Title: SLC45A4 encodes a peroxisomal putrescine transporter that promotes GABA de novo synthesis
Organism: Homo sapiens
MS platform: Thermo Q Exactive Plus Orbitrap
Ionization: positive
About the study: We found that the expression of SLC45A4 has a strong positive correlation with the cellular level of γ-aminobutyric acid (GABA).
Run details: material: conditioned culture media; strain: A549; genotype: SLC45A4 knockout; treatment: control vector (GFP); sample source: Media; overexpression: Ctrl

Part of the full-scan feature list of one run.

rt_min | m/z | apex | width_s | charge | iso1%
5.91 | 178.107 | 5.6e4 | 243 | - | -
5.91 | 181.139 | 5.5e4 | 13 | - | -
5.91 | 323.197 | 5.4e4 | 2 | - | -
5.91 | 534.128 | 5.1e4 | 4 | - | -
5.91 | 141.066 | 5.0e4 | 18 | - | -
5.91 | 548.364 | 4.6e4 | 11 | - | -
5.91 | 395.182 | 4.3e4 | 3 | - | -
5.92 | 318.080 | 2.2e5 | 10 | - | -
5.92 | 237.091 | 1.2e5 | 7 | - | -
5.92 | 275.047 | 1.1e5 | 4 | - | -
5.92 | 535.883 | 9.6e4 | 16 | - | -
5.92 | 595.932 | 7.8e4 | 8 | - | -
5.92 | 327.153 | 7.4e4 | 4 | - | -
5.92 | 89.116 | 7.4e4 | 46 | - | -
5.92 | 182.081 | 4.9e4 | 4 | - | -
5.92 | 213.153 | 4.6e4 | 2 | - | -
5.92 | 180.095 | 4.5e4 | 8 | - | -
5.92 | 256.133 | 4.2e4 | 2 | - | -
5.92 | 185.165 | 4.1e4 | 13 | - | -
5.92 | 237.144 | 3.9e4 | 4 | - | -
5.92 | 222.113 | 5.6e4 | 20 | - | -
5.93 | 300.150 | 2.0e5 | 8 | - | -
5.93 | 264.087 | 8.0e4 | 6 | - | -
5.93 | 576.910 | 7.1e4 | 16 | - | -
5.93 | 325.197 | 5.8e4 | 13 | - | -
5.93 | 105.034 | 5.3e4 | 12 | - | -
5.93 | 282.118 | 5.1e4 | 10 | - | -
5.93 | 137.071 | 4.3e4 | 4 | - | -
5.93 | 650.395 | 4.3e4 | 4 | - | -
5.93 | 313.154 | 4.0e4 | 3 | - | -
5.93 | 392.171 | 1.1e5 | 6 | - | -
5.93 | 336.052 | 9.4e4 | 9 | - | -
5.93 | 202.001 | 7.7e4 | 16 | - | -
5.93 | 197.121 | 7.0e4 | 55 | - | -
5.93 | 579.908 | 6.1e4 | 11 | - | -
5.93 | 145.097 | 6.0e4 | 19 | - | -
5.93 | 146.092 | 5.3e4 | 4 | - | -
5.93 | 146.081 | 5.0e4 | 9 | - | -
5.93 | 606.369 | 4.9e4 | 11 | - | -
5.93 | 99.092 | 4.8e4 | 7 | - | -
5.94 | 588.959 | 1.7e5 | 15 | - | -
5.94 | 295.025 | 1.3e5 | 7 | - | -
5.94 | 277.210 | 1.2e5 | 6 | - | -
5.94 | 239.225 | 1.1e5 | 7 | - | -
5.94 | 535.120 | 1.1e5 | 5 | - | -
5.94 | 198.097 | 1.0e5 | 13 | - | -
5.94 | 281.171 | 7.8e4 | 14 | - | -
5.94 | 240.028 | 7.6e4 | 17 | - | -
5.94 | 496.178 | 5.9e4 | 3 | - | -
5.94 | 188.128 | 5.6e4 | 15 | - | -
5.94 | 562.343 | 5.1e4 | 8 | - | -
5.94 | 226.165 | 5.0e4 | 9 | - | -
5.94 | 159.113 | 4.6e4 | 18 | - | -
5.94 | 113.035 | 4.6e4 | 7 | - | -
5.94 | 441.151 | 4.6e4 | 2 | - | -
5.94 | 227.139 | 4.5e4 | 11 | - | -
5.94 | 351.213 | 4.4e4 | 11 | - | -
5.94 | 310.222 | 4.3e4 | 14 | - | -
5.95 | 467.214 | 2.4e5 | 5 | - | -
5.95 | 446.143 | 2.1e5 | 6 | - | -
5.95 | 521.169 | 1.4e5 | 6 | - | -
5.95 | 102.055 | 1.4e5 | 53 | - | -
5.95 | 361.184 | 1.1e5 | 13 | - | -
5.95 | 348.111 | 1.1e5 | 4 | - | -
5.95 | 358.207 | 9.9e4 | 15 | - | -
5.95 | 382.139 | 9.4e4 | 5 | - | -
5.95 | 350.149 | 8.5e4 | 4 | - | -
5.95 | 327.133 | 8.0e4 | 4 | - | -
5.95 | 570.940 | 7.7e4 | 18 | - | -
5.95 | 396.166 | 7.5e4 | 6 | - | -
5.95 | 177.112 | 6.3e4 | 4 | - | -
5.95 | 518.161 | 6.0e4 | 4 | - | -
5.95 | 385.090 | 5.9e4 | 11 | - | -
5.95 | 345.231 | 5.9e4 | 9 | - | -
5.95 | 557.915 | 5.5e4 | 4 | - | -
5.95 | 86.035 | 5.2e4 | 7 | - | -
5.95 | 538.119 | 5.1e4 | 2 | - | -
5.95 | 457.117 | 4.7e4 | 3 | - | -
5.95 | 117.066 | 4.5e4 | 8 | - | -
5.95 | 192.123 | 4.5e4 | 13 | - | -
5.95 | 282.191 | 4.4e4 | 10 | - | -
5.95 | 117.091 | 4.2e4 | 11 | - | -
5.95 | 124.097 | 4.2e4 | 10 | - | -
5.95 | 121.065 | 4.0e4 | 89 | - | -
5.95 | 573.935 | 1.3e5 | 11 | - | -
5.95 | 113.108 | 1.2e5 | 56 | - | -
5.95 | 573.911 | 6.6e4 | 9 | - | -
5.95 | 335.181 | 5.8e4 | 16 | - | -
5.95 | 240.152 | 5.3e4 | 10 | - | -
5.95 | 160.097 | 5.0e4 | 7 | - | -
5.95 | 304.285 | 4.7e4 | 3 | - | -
5.95 | 380.254 | 4.4e4 | 13 | - | -
5.95 | 249.575 | 4.3e4 | 3 | - | -
5.96 | 161.165 | 5.6e4 | 11 | - | -
5.96 | 460.312 | 4.9e4 | 15 | - | -
5.96 | 124.024 | 4.8e4 | 8 | - | -
5.96 | 205.068 | 4.7e4 | 7 | - | -
5.96 | 272.171 | 4.5e4 | 10 | - | -
5.96 | 258.065 | 1.2e5 | 4 | - | -
5.96 | 194.154 | 4.5e4 | 10 | - | -
5.96 | 140.045 | 4.4e4 | 6 | - | -
5.96 | 227.187 | 4.0e4 | 5 | - | -
5.97 | 253.128 | 8.3e4 | 13 | - | -
5.97 | 127.087 | 7.7e4 | 56 | - | -
5.97 | 520.333 | 4.8e4 | 17 | - | -
5.97 | 168.102 | 4.8e4 | 8 | - | -
5.97 | 207.159 | 4.7e4 | 8 | - | -
5.97 | 224.149 | 4.7e4 | 11 | - | -
5.97 | 172.097 | 4.3e4 | 6 | - | -
5.97 | 259.072 | 4.3e4 | 2 | - | -
5.97 | 182.081 | 4.2e4 | 4 | - | -
5.97 | 296.171 | 4.2e4 | 7 | - | -
5.97 | 115.062 | 1.6e5 | 12 | - | -
5.97 | 263.061 | 1.3e5 | 10 | - | -
5.97 | 162.112 | 1.2e5 | 8 | - | -
5.97 | 177.143 | 7.6e4 | 37 | - | -
5.97 | 339.060 | 7.6e4 | 12 | - | -
5.97 | 224.186 | 6.7e4 | 15 | - | -
5.97 | 237.144 | 5.8e4 | 7 | - | -
5.97 | 182.102 | 4.6e4 | 9 | - | -
5.97 | 416.285 | 4.4e4 | 9 | - | -
5.97 | 244.191 | 4.2e4 | 7 | - | -
5.97 | 222.170 | 4.0e4 | 4 | - | -
5.97 | 76.076 | 3.9e4 | 6 | - | -
5.98 | 157.170 | 7.5e4 | 42 | - | -
5.98 | 130.061 | 5.8e4 | 9 | - | -
5.98 | 178.072 | 4.5e4 | 5 | - | -
5.98 | 139.061 | 1.9e5 | 54 | - | -
5.98 | 137.046 | 1.5e5 | 19 | - | -
5.99 | 180.095 | 3.9e4 | 6 | - | -
5.99 | 209.102 | 1.3e5 | 14 | - | -
5.99 | 320.065 | 1.1e5 | 9 | - | -
5.99 | 180.087 | 6.1e4 | 14 | - | -
5.99 | 459.102 | 6.0e4 | 8 | - | -
5.99 | 159.970 | 5.1e4 | 53 | - | -
5.99 | 170.137 | 5.0e4 | 10 | - | -
5.99 | 182.139 | 4.8e4 | 2 | - | -
5.99 | 205.068 | 4.8e4 | 5 | - | -
5.99 | 407.075 | 4.7e4 | 5 | - | -
5.99 | 474.291 | 4.7e4 | 3 | - | -
5.99 | 209.138 | 4.2e4 | 7 | - | -
5.99 | 592.390 | 4.2e4 | 6 | - | -
5.99 | 138.066 | 4.1e4 | 3 | - | -
6.00 | 157.974 | 1.4e5 | 50 | - | -
6.00 | 230.079 | 1.2e5 | 14 | - | -
6.00 | 203.068 | 5.8e4 | 10 | - | -
6.00 | 158.067 | 5.2e4 | 7 | - | -
6.00 | 284.073 | 4.8e4 | 7 | - | -
6.00 | 181.015 | 4.4e4 | 8 | - | -
6.00 | 101.060 | 4.4e4 | 2 | - | -
6.00 | 82.053 | 4.0e4 | 8 | - | -
6.01 | 116.107 | 8.9e4 | 18 | - | -
6.01 | 227.992 | 4.7e4 | 5 | - | -
6.01 | 157.050 | 4.4e4 | 17 | - | -
6.01 | 244.079 | 4.2e4 | 3 | - | -
6.01 | 227.089 | 4.1e4 | 5 | - | -
6.01 | 327.142 | 3.9e4 | 2 | - | -
6.01 | 156.102 | 3.9e4 | 3 | - | -
6.02 | 178.881 | 5.9e4 | 6 | - | -
6.02 | 164.079 | 3.9e4 | 5 | - | -
6.02 | 332.183 | 3.9e4 | 4 | - | -
6.02 | 228.196 | 4.2e4 | 7 | - | -
6.02 | 146.092 | 4.2e4 | 4 | - | -
6.03 | 176.997 | 1.6e5 | 45 | - | -
6.03 | 270.155 | 1.3e5 | 14 | - | -
6.03 | 141.041 | 1.1e5 | 9 | - | -
6.03 | 140.057 | 5.4e4 | 6 | - | -
6.03 | 235.118 | 4.8e4 | 13 | - | -
6.03 | 87.067 | 3.9e4 | 8 | - | -
6.03 | 202.084 | 1.7e5 | 15 | - | -
6.03 | 144.040 | 1.4e5 | 10 | - | -
6.03 | 248.170 | 9.4e4 | 57 | - | -
6.03 | 89.054 | 7.2e4 | 10 | - | -
6.03 | 143.056 | 7.0e4 | 13 | - | -
6.03 | 113.046 | 5.6e4 | 13 | - | -
6.03 | 204.052 | 5.6e4 | 15 | - | -
6.03 | 573.911 | 5.0e4 | 2 | - | -
6.03 | 242.053 | 4.3e4 | 7 | - | -
6.03 | 139.018 | 4.1e4 | 4 | - | -
6.03 | 119.086 | 4.1e4 | 6 | - | -
6.03 | 162.076 | 3.9e4 | 8 | - | -
6.03 | 93.022 | 3.9e4 | 5 | - | -
6.04 | 234.170 | 7.7e4 | 17 | - | -
6.04 | 197.968 | 7.1e4 | 8 | - | -
6.04 | 309.227 | 6.1e4 | 18 | - | -
6.04 | 183.051 | 5.6e4 | 11 | - | -
6.04 | 116.046 | 5.3e4 | 9 | - | -
6.04 | 221.078 | 4.8e4 | 8 | - | -
6.04 | 177.112 | 4.4e4 | 6 | - | -
6.04 | 141.102 | 4.2e4 | 11 | - | -
6.04 | 185.165 | 4.1e4 | 6 | - | -
6.05 | 111.017 | 1.0e5 | 7 | - | -
6.05 | 187.058 | 9.0e4 | 12 | - | -
6.05 | 253.044 | 8.5e4 | 7 | - | -
6.05 | 107.071 | 6.2e4 | 10 | - | -
6.05 | 301.021 | 5.3e4 | 5 | - | -
6.05 | 249.049 | 5.2e4 | 5 | - | -
6.05 | 257.100 | 2.4e5 | 8 | - | -
6.05 | 178.022 | 5.8e4 | 6 | - | -
6.05 | 120.056 | 4.0e4 | 7 | - | -
6.06 | 180.049 | 9.5e4 | 5 | - | -
6.06 | 182.978 | 7.5e4 | 6 | - | -
6.06 | 220.044 | 6.3e4 | 6 | - | -
6.06 | 182.139 | 3.9e4 | 2 | - | -
6.06 | 181.994 | 2.5e5 | 5 | - | -
6.06 | 177.038 | 1.0e5 | 7 | - | -
6.06 | 205.033 | 9.1e4 | 8 | - | -
6.06 | 254.005 | 6.3e4 | 4 | - | -
6.06 | 203.934 | 6.3e4 | 5 | - | -
6.07 | 231.084 | 1.7e5 | 7 | - | -
6.07 | 224.881 | 6.1e4 | 2 | - | -
6.08 | 275.110 | 1.3e5 | 4 | - | -
6.09 | 155.964 | 1.5e5 | 4 | - | -
6.09 | 323.929 | 5.0e4 | 2 | - | -
6.09 | 577.872 | 6.5e4 | 3 | - | -
6.09 | 239.947 | 6.4e4 | 3 | - | -
6.09 | 363.162 | 4.1e4 | 1 | - | -
6.10 | 524.904 | 1.3e5 | 2 | - | -
6.10 | 252.928 | 1.0e5 | 3 | - | -
6.10 | 286.126 | 9.3e4 | 4 | - | -
6.10 | 274.936 | 9.3e4 | 3 | - | -
6.10 | 358.918 | 9.1e4 | 3 | - | -
6.10 | 212.936 | 8.4e4 | 3 | - | -
6.10 | 402.882 | 8.3e4 | 2 | - | -
6.10 | 526.883 | 7.4e4 | 2 | - | -
6.10 | 400.903 | 1.3e5 | 3 | - | -
6.10 | 546.886 | 1.2e5 | 2 | - | -
6.10 | 333.152 | 1.0e5 | 8 | - | -
6.10 | 262.113 | 9.1e4 | 3 | - | -
6.10 | 228.121 | 7.1e4 | 2 | - | -
6.10 | 229.068 | 7.1e4 | 2 | - | -
6.10 | 215.978 | 6.2e4 | 3 | - | -
6.11 | 139.011 | 2.4e5 | 2 | - | -
6.11 | 380.901 | 2.1e5 | 3 | - | -
6.11 | 172.058 | 1.8e5 | 4 | - | -
6.11 | 156.088 | 1.7e5 | 16 | - | -
6.11 | 302.974 | 1.5e5 | 7 | - | -
6.11 | 241.973 | 1.1e5 | 4 | - | -
6.11 | 313.235 | 9.2e4 | 3 | - | -
6.11 | 422.885 | 8.7e4 | 3 | - | -
6.11 | 271.115 | 8.6e4 | 3 | - | -
6.11 | 157.083 | 7.7e4 | 9 | - | -
6.11 | 316.935 | 7.7e4 | 2 | - | -
6.11 | 486.865 | 7.6e4 | 2 | - | -
6.11 | 237.133 | 7.2e4 | 11 | - | -
6.11 | 201.110 | 7.2e4 | 2 | - | -
6.11 | 229.962 | 6.4e4 | 3 | - | -
6.11 | 366.139 | 2.2e5 | 3 | - | -
6.11 | 399.178 | 2.2e5 | 1 | - | -
6.11 | 599.853 | 1.9e5 | 3 | - | -
6.11 | 285.056 | 1.8e5 | 6 | - | -
6.11 | 419.970 | 1.6e5 | 17 | - | -
6.11 | 242.100 | 1.2e5 | 5 | - | -
6.11 | 273.095 | 1.2e5 | 3 | - | -
6.11 | 648.891 | 1.1e5 | 2 | - | -
6.11 | 438.916 | 1.0e5 | 3 | - | -
6.11 | 236.933 | 9.6e4 | 2 | - | -
6.11 | 308.933 | 8.3e4 | 2 | - | -
6.11 | 360.924 | 7.8e4 | 2 | - | -
6.12 | 444.960 | 2.4e5 | 15 | - | -
6.12 | 393.297 | 2.2e5 | 4 | - | -
6.12 | 156.042 | 2.0e5 | 3 | - | -
6.12 | 189.073 | 1.8e5 | 3 | - | -
6.12 | 462.904 | 1.8e5 | 2 | - | -
6.12 | 233.099 | 1.6e5 | 8 | - | -
6.12 | 482.906 | 1.4e5 | 2 | - | -
6.12 | 356.913 | 1.4e5 | 2 | - | -
6.12 | 191.115 | 1.2e5 | 4 | - | -
6.12 | 532.952 | 1.1e5 | 2 | - | -
6.12 | 385.210 | 1.1e5 | 3 | - | -
6.12 | 336.963 | 1.0e5 | 2 | - | -
6.12 | 345.204 | 9.8e4 | 3 | - | -
6.12 | 242.962 | 9.8e4 | 4 | - | -
6.12 | 243.121 | 8.4e4 | 4 | - | -
6.12 | 617.887 | 8.2e4 | 3 | - | -
6.12 | 614.956 | 6.7e4 | 1 | - | -
6.12 | 202.077 | 6.3e4 | 3 | - | -
6.12 | 626.909 | 1.9e5 | 5 | - | -
6.12 | 289.126 | 1.8e5 | 22 | - | -
6.12 | 321.949 | 1.6e5 | 5 | - | -
6.12 | 241.116 | 1.4e5 | 4 | - | -
6.12 | 628.887 | 1.0e5 | 2 | - | -
6.12 | 237.967 | 9.9e4 | 4 | - | -
6.12 | 301.141 | 9.7e4 | 3 | - | -
6.12 | 487.189 | 8.7e4 | 4 | - | -
6.13 | 251.952 | 1.3e5 | 4 | - | -
6.13 | 440.948 | 1.3e5 | 2 | - | -
6.13 | 216.129 | 9.1e4 | 4 | - | -
6.13 | 498.956 | 2.4e5 | 2 | - | -
6.13 | 365.073 | 2.0e5 | 7 | - | -
6.13 | 544.907 | 1.5e5 | 3 | - | -
6.13 | 438.942 | 1.4e5 | 4 | - | -
6.13 | 361.234 | 1.2e5 | 5 | - | -
6.13 | 668.894 | 1.2e5 | 5 | - | -
6.13 | 116.144 | 1.2e5 | 46 | - | -
6.13 | 872.918 | 9.9e4 | 4 | - | -
6.13 | 262.134 | 8.9e4 | 5 | - | -
6.13 | 128.907 | 7.8e4 | 4 | - | -
6.13 | 522.950 | 7.7e4 | 3 | - | -
6.14 | 269.135 | 2.1e5 | 2 | - | -
6.14 | 218.108 | 2.0e5 | 4 | - | -
6.14 | 728.915 | 2.0e5 | 11 | - | -
6.14 | 592.940 | 1.9e5 | 4 | - | -
6.14 | 705.956 | 1.8e5 | 2 | - | -
6.14 | 564.909 | 1.6e5 | 13 | - | -
6.14 | 285.142 | 1.1e5 | 3 | - | -
6.14 | 437.235 | 1.1e5 | 3 | - | -
6.14 | 389.230 | 1.0e5 | 4 | - | -
6.14 | 790.914 | 8.5e4 | 3 | - | -
6.14 | 520.921 | 7.6e4 | 2 | - | -
6.14 | 173.983 | 1.9e5 | 7 | - | -
6.14 | 810.917 | 1.6e5 | 5 | - | -
6.14 | 104.009 | 1.0e5 | 3 | - | -
6.14 | 520.969 | 9.9e4 | 5 | - | -
6.15 | 584.943 | 1.9e5 | 5 | - | -
6.15 | 727.930 | 1.5e5 | 2 | - | -
6.15 | 259.115 | 1.1e5 | 20 | - | -
6.15 | 416.987 | 2.4e5 | 8 | - | -
6.15 | 498.971 | 2.3e5 | 5 | - | -
6.15 | 215.986 | 2.2e5 | 14 | - | -
6.15 | 660.964 | 2.2e5 | 9 | - | -
6.15 | 697.914 | 1.9e5 | 9 | - | -
6.15 | 448.979 | 1.9e5 | 6 | - | -
6.15 | 614.466 | 1.8e5 | 2 | - | -
6.15 | 350.794 | 1.4e5 | 3 | - | -
6.15 | 586.890 | 1.4e5 | 4 | - | -
6.15 | 404.973 | 1.3e5 | 5 | - | -
6.15 | 246.951 | 1.3e5 | 4 | - | -
6.15 | 745.613 | 1.1e5 | 10 | - | -
6.15 | 563.431 | 1.0e5 | 3 | - | -
6.16 | 686.925 | 1.7e5 | 3 | - | -
6.16 | 74.871 | 9.7e4 | 6 | - | -
6.16 | 432.721 | 9.0e4 | 2 | - | -
6.16 | 686.436 | 2.1e5 | 7 | - | -
6.16 | 80.948 | 1.6e5 | 14 | - | -
6.16 | 845.023 | 1.5e5 | 6 | - | -
6.16 | 914.901 | 1.3e5 | 7 | - | -
6.16 | 573.464 | 1.2e5 | 4 | - | -
6.16 | 212.004 | 1.1e5 | 5 | - | -
6.17 | 768.438 | 2.1e5 | 7 | - | -
6.17 | 765.988 | 2.1e5 | 5 | - | -
6.17 | 818.970 | 1.8e5 | 5 | - | -
6.17 | 920.463 | 1.7e5 | 5 | - | -
6.17 | 645.435 | 1.6e5 | 5 | - | -
6.17 | 900.974 | 1.6e5 | 4 | - | -
6.17 | 847.991 | 1.5e5 | 5 | - | -
6.17 | 704.980 | 1.5e5 | 8 | - | -
6.17 | 353.976 | 1.4e5 | 9 | - | -
6.17 | 331.209 | 1.3e5 | 18 | - | -
6.17 | 129.052 | 1.3e5 | 11 | - | -
6.17 | 580.993 | 1.1e5 | 4 | - | -
6.17 | 937.001 | 1.1e5 | 3 | - | -
6.17 | 861.921 | 2.4e5 | 7 | - | -
6.17 | 580.973 | 2.2e5 | 5 | - | -
6.17 | 351.210 | 1.8e5 | 4 | - | -
6.17 | 643.486 | 1.6e5 | 5 | - | -
6.17 | 871.949 | 1.5e5 | 2 | - | -
6.17 | 252.980 | 1.4e5 | 10 | - | -
6.17 | 989.985 | 1.2e5 | 2 | - | -
6.18 | 695.966 | 2.5e5 | 6 | - | -
6.18 | 623.954 | 2.3e5 | 9 | - | -
6.18 | 806.990 | 1.9e5 | 5 | - | -
6.18 | 408.960 | 1.5e5 | 7 | - | -
6.18 | 655.467 | 1.2e5 | 2 | - | -
6.18 | 600.018 | 1.2e5 | 2 | - | -
6.18 | 604.954 | 1.1e5 | 9 | - | -
6.18 | 433.290 | 1.1e5 | 4 | - | -
6.18 | 266.892 | 9.5e4 | 16 | - | -
6.18 | 322.970 | 9.1e4 | 2 | - | -
6.18 | 838.460 | 2.3e5 | 5 | - | -
6.18 | 739.906 | 2.1e5 | 8 | - | -
6.18 | 533.909 | 1.8e5 | 5 | - | -
6.18 | 284.993 | 1.6e5 | 7 | - | -
6.18 | 326.957 | 1.4e5 | 8 | - | -
6.18 | 229.068 | 1.4e5 | 4 | - | -
6.18 | 196.126 | 7.8e4 | 2 | - | -
6.19 | 510.937 | 2.4e5 | 10 | - | -
6.19 | 855.001 | 2.3e5 | 3 | - | -
6.19 | 934.966 | 2.0e5 | 5 | - | -
6.19 | 561.484 | 1.9e5 | 6 | - | -
6.19 | 556.009 | 1.9e5 | 6 | - | -
6.19 | 789.948 | 1.8e5 | 7 | - | -
6.19 | 713.007 | 1.8e5 | 2 | - | -
6.19 | 599.993 | 1.8e5 | 8 | - | -
6.19 | 912.954 | 1.8e5 | 2 | - | -
6.19 | 633.943 | 1.7e5 | 4 | - | -
6.19 | 896.000 | 1.7e5 | 2 | - | -
6.19 | 707.946 | 1.7e5 | 8 | - | -
6.19 | 602.485 | 1.6e5 | 4 | - | -
6.19 | 802.017 | 1.6e5 | 3 | - | -
6.19 | 631.004 | 1.2e5 | 5 | - | -
6.19 | 754.009 | 1.1e5 | 3 | - | -
6.19 | 809.439 | 2.2e5 | 4 | - | -
6.19 | 271.973 | 2.2e5 | 11 | - | -
6.19 | 569.969 | 1.9e5 | 8 | - | -
6.19 | 672.005 | 1.8e5 | 3 | - | -
6.19 | 350.790 | 1.7e5 | 5 | - | -
6.19 | 993.008 | 1.7e5 | 4 | - | -
6.19 | 625.943 | 1.6e5 | 5 | - | -
6.19 | 679.515 | 1.6e5 | 2 | - | -
